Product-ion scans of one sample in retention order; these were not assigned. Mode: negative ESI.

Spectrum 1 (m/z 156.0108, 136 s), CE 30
strong (>30%): 156.0108 92.0490
weak (<5%): 79.9790 78.9715

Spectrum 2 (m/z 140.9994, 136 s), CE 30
strong (>30%): 83.9170 70.0463 90.0106 83.9367 80.0013 80.0360 121.8554 138.0887 124.0573 123.9782

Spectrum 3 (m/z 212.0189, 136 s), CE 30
strong (>30%): 148.1115 146.0957 92.0490 140.9998
medium (5-30%): 136.0422 156.0108 134.0266

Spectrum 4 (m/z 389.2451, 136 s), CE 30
strong (>30%): 295.9303 91.9484 259.2517 196.4192 105.6763

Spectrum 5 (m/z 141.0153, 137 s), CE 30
strong (>30%): 113.9309 74.6446 110.4742 119.4272 74.4688

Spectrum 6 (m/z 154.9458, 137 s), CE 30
strong (>30%): 154.9457
weak (<5%): 72.9913

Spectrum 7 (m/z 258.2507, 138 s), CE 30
strong (>30%): 258.2506
weak (<5%): 258.3171

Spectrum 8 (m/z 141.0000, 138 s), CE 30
strong (>30%): 87.4858 125.4366 110.8592

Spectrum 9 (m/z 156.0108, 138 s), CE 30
strong (>30%): 156.0109 92.0489
weak (<5%): 78.9717 79.9795

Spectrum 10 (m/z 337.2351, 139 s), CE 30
strong (>30%): 255.2317
medium (5-30%): 337.2346
weak (<5%): 254.9053

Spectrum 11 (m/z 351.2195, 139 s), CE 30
strong (>30%): 255.2318

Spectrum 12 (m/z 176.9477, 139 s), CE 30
strong (>30%): 156.9414
medium (5-30%): 176.9473 94.9793 158.9366

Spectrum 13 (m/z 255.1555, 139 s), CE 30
strong (>30%): 255.2318
weak (<5%): 255.1666 255.3158

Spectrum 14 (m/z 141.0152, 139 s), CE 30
strong (>30%): 72.1864 112.2643 95.1404 98.7512

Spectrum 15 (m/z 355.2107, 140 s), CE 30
strong (>30%): 255.2318 98.9703
medium (5-30%): 257.2380 259.2538 78.9639 256.2353

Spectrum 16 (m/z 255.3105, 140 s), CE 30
strong (>30%): 255.2317
weak (<5%): 255.2975 255.2818 255.1823

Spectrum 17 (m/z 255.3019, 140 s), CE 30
strong (>30%): 255.2317
weak (<5%): 255.2951 255.1504 255.2812

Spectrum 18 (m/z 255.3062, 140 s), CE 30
strong (>30%): 255.2317
weak (<5%): 255.1665 255.2811 255.3155

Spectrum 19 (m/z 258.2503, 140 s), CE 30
strong (>30%): 258.2507
weak (<5%): 258.1857

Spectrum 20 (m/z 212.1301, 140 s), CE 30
strong (>30%): 148.1115 146.0958 92.0489 140.9999 136.0422
medium (5-30%): 156.0110

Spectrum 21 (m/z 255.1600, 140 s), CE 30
strong (>30%): 255.2318
weak (<5%): 255.2953 255.2822 255.1499

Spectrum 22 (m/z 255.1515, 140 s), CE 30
strong (>30%): 255.2318
weak (<5%): 255.1667

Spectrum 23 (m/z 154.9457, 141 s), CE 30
strong (>30%): 154.9457
weak (<5%): 100.8113

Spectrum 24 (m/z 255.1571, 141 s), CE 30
strong (>30%): 255.2317
weak (<5%): 255.1665 255.2934

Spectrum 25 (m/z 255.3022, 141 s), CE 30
strong (>30%): 255.2317
weak (<5%): 255.1686 255.3123 255.2961

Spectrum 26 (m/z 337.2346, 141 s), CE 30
strong (>30%): 255.2317
medium (5-30%): 337.2348

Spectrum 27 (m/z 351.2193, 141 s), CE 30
strong (>30%): 255.2317

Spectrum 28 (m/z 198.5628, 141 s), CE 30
strong (>30%): 181.0606 85.3727 74.5711

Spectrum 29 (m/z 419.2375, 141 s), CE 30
strong (>30%): 255.2316 337.2343
medium (5-30%): 141.0153

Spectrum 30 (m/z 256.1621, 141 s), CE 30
strong (>30%): 256.2352
weak (<5%): 256.3003 256.1521

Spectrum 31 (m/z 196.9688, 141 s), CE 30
strong (>30%): 107.6134 102.8240

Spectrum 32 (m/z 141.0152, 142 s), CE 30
strong (>30%): 80.8396 76.8115

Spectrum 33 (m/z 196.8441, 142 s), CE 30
strong (>30%): 196.9016 197.1539

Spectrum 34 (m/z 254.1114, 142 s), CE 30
strong (>30%): 86.1351 75.5296 179.3563 186.7753 81.1805 74.0230

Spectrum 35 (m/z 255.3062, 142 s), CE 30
strong (>30%): 255.2318
weak (<5%): 255.1673 255.3148

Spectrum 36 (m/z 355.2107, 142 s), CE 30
strong (>30%): 255.2318 98.9703
medium (5-30%): 257.2373 256.2346
weak (<5%): 78.9640 199.0668

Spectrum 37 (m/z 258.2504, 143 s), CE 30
strong (>30%): 258.2507
weak (<5%): 198.7870

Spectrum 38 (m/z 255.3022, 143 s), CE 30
strong (>30%): 255.2317
weak (<5%): 255.2950 255.1506

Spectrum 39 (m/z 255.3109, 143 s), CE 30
strong (>30%): 255.2317
weak (<5%): 255.1676 255.3153

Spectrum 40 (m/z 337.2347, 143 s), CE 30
strong (>30%): 255.2317
medium (5-30%): 337.2349

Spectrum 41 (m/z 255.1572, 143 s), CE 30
strong (>30%): 197.8176

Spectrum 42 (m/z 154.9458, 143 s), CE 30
strong (>30%): 154.9457

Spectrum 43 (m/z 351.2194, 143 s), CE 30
strong (>30%): 255.2317

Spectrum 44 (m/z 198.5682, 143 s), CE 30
strong (>30%): 108.1225 125.9120

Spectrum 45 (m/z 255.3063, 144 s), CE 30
strong (>30%): 255.2317
weak (<5%): 255.1667 255.3147

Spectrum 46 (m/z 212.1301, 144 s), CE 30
strong (>30%): 148.1115 146.0957 92.0489 140.9997
medium (5-30%): 136.0419 156.0108 212.1339

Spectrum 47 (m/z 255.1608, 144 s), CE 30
strong (>30%): 255.2317
weak (<5%): 255.1661 255.2813

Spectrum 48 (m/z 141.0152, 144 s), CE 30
strong (>30%): 115.4857 100.1275

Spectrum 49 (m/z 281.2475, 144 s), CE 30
strong (>30%): 281.2474
weak (<5%): 201.2775

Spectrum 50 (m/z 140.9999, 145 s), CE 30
strong (>30%): 130.3686 128.0426

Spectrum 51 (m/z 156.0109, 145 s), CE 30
strong (>30%): 156.0108 92.0489
weak (<5%): 79.9793 78.9716

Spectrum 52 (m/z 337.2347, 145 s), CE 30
strong (>30%): 255.2317 254.9057
medium (5-30%): 337.2343
weak (<5%): 274.8806

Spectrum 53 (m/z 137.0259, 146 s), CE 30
strong (>30%): 94.9788
medium (5-30%): 76.9685 137.0232

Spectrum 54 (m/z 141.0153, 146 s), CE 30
strong (>30%): 141.0190 113.1579 82.6142

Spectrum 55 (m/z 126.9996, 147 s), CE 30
strong (>30%): 94.7178

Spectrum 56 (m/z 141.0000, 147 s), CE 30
strong (>30%): 114.3814 81.0344 121.6772

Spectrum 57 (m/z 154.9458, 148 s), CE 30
strong (>30%): 154.9457
weak (<5%): 72.9914

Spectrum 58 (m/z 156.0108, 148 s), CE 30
strong (>30%): 156.0108 92.0489
weak (<5%): 78.9716

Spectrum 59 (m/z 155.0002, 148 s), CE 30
strong (>30%): 154.9457

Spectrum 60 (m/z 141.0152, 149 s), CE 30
strong (>30%): 141.0170 88.9529 114.7605 98.1523 101.7811

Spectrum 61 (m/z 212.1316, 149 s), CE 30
strong (>30%): 148.1115 146.0958 140.9998
medium (5-30%): 92.0490 156.0111 136.0420 134.0261

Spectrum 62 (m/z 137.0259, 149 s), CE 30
strong (>30%): 94.9788 76.9685
medium (5-30%): 84.7047 114.6666

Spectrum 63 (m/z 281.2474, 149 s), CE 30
strong (>30%): 281.2474
weak (<5%): 70.3098

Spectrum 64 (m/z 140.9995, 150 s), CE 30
strong (>30%): 73.1829 98.2483 79.8073 101.1663

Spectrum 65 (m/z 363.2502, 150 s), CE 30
strong (>30%): 281.2474
medium (5-30%): 363.2498

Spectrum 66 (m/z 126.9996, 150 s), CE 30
strong (>30%): 117.6338 79.5043 76.6333

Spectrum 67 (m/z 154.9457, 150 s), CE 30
strong (>30%): 154.9457
weak (<5%): 94.0904 107.0605 130.9242

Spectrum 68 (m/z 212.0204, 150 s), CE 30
strong (>30%): 148.1115 146.0957 140.9998 92.0489
medium (5-30%): 156.0107 136.0420 134.0265

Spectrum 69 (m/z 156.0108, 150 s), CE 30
strong (>30%): 156.0108 92.0489
weak (<5%): 78.9718 79.9794

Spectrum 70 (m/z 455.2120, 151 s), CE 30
strong (>30%): 172.9564 154.9457
medium (5-30%): 281.2473

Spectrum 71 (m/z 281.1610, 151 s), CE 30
strong (>30%): 70.3098

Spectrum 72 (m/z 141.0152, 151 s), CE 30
strong (>30%): 141.0186 106.9416 114.9727 84.9016 76.9630 92.8853 97.1238 101.0256 91.0896 104.1224

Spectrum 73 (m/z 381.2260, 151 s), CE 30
strong (>30%): 281.2475 98.9703
medium (5-30%): 283.2541 282.2505
weak (<5%): 78.9638

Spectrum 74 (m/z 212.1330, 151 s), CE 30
strong (>30%): 148.1115 146.0958 92.0489 140.9998
medium (5-30%): 136.0419 156.0107 212.1367 134.0263

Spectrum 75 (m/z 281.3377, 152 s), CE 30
strong (>30%): 70.3098

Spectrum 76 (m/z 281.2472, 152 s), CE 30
strong (>30%): 281.2473
weak (<5%): 70.3097

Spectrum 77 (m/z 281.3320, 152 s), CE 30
strong (>30%): 281.2473
weak (<5%): 281.3233 281.1902 281.1750

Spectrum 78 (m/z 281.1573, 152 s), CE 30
strong (>30%): 281.2473
weak (<5%): 281.3213 281.1529

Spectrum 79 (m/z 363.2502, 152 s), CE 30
strong (>30%): 281.2474
medium (5-30%): 363.2503

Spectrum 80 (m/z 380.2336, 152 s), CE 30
strong (>30%): 282.2507 281.2475

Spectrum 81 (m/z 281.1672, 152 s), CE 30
strong (>30%): 281.2474
weak (<5%): 281.1712 281.3194 281.3041 281.1571 281.1896

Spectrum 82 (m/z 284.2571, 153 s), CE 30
strong (>30%): 284.2567
weak (<5%): 71.0622 71.0673

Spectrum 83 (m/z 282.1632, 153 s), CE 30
strong (>30%): 70.5608

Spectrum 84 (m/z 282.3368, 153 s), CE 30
strong (>30%): 282.2508
weak (<5%): 282.3243 282.3083 282.1578 282.1752

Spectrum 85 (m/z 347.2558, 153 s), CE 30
strong (>30%): 281.2474
medium (5-30%): 282.2503

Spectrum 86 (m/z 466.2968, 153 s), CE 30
strong (>30%): 281.2474

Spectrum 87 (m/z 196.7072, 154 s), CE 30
strong (>30%): 175.2238

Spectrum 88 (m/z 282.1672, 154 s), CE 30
strong (>30%): 70.5608

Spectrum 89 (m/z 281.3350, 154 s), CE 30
strong (>30%): 281.2474
weak (<5%): 281.3207 281.1530 281.3041

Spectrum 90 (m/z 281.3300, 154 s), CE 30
strong (>30%): 281.2473
weak (<5%): 281.1713 281.3045 281.3187

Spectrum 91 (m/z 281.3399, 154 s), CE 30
strong (>30%): 281.2474
weak (<5%): 281.1741 281.3401 281.3232 281.1902

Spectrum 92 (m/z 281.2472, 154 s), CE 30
strong (>30%): 281.2473
weak (<5%): 70.3099

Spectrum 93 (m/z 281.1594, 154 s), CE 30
strong (>30%): 281.2473
weak (<5%): 281.3236 281.3367 281.1748 281.1902

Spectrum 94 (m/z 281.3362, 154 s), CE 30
strong (>30%): 281.2473
weak (<5%): 281.3210 281.1531 281.3043

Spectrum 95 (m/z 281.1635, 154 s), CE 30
strong (>30%): 281.2473
weak (<5%): 281.1717 281.3044 281.1895 281.3451

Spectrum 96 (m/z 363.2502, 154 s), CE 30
strong (>30%): 281.2474
medium (5-30%): 363.2504

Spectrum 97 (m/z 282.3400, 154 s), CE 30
strong (>30%): 70.5608

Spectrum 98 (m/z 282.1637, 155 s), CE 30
strong (>30%): 282.2508
weak (<5%): 282.3257 282.1785 282.1924

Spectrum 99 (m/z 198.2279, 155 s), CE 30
strong (>30%): 134.0965 137.0901 153.2214 83.2828

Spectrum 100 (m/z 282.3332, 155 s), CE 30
strong (>30%): 282.2507
weak (<5%): 282.1774 282.3260 282.3433 282.3091

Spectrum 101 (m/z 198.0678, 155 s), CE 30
strong (>30%): 134.0964 102.9749 96.9365 142.9972

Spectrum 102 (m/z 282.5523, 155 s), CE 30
strong (>30%): 70.5608

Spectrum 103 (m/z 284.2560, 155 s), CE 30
strong (>30%): 284.2563
weak (<5%): 71.0622 71.0672

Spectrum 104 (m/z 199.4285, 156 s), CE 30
strong (>30%): 173.0543 115.9457

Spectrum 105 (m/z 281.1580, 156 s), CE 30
strong (>30%): 70.3099

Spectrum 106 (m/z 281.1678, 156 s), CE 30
strong (>30%): 70.3099

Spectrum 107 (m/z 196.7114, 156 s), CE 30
strong (>30%): 75.2094 97.3832 173.6623

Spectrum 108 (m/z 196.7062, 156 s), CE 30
strong (>30%): 111.8031 131.4931 115.2572

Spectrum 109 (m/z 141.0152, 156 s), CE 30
strong (>30%): 141.0186

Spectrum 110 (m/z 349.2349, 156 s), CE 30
strong (>30%): 281.2474
medium (5-30%): 349.2345

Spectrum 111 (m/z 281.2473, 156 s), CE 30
strong (>30%): 281.2474
weak (<5%): 70.3099

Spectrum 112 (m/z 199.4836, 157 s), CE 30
strong (>30%): 182.8509

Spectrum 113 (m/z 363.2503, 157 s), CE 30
strong (>30%): 281.2475
medium (5-30%): 363.2504

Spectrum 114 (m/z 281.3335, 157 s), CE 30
strong (>30%): 70.3099

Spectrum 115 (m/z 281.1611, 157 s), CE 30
strong (>30%): 70.3099

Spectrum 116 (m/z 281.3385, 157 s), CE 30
strong (>30%): 281.2474
weak (<5%): 281.3212 281.1530 281.3039

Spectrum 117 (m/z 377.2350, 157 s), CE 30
strong (>30%): 281.2474

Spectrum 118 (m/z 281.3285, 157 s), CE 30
strong (>30%): 70.3100

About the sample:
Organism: Homo sapiens
Instrument: Thermo Q Exactive Plus Orbitrap
Study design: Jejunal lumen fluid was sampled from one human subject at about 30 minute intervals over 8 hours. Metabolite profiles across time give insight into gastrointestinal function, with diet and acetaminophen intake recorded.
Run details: material: jejunum lumen supernatant; time: time point 9; method: CSH, negative mode; factor: Time point 9
Data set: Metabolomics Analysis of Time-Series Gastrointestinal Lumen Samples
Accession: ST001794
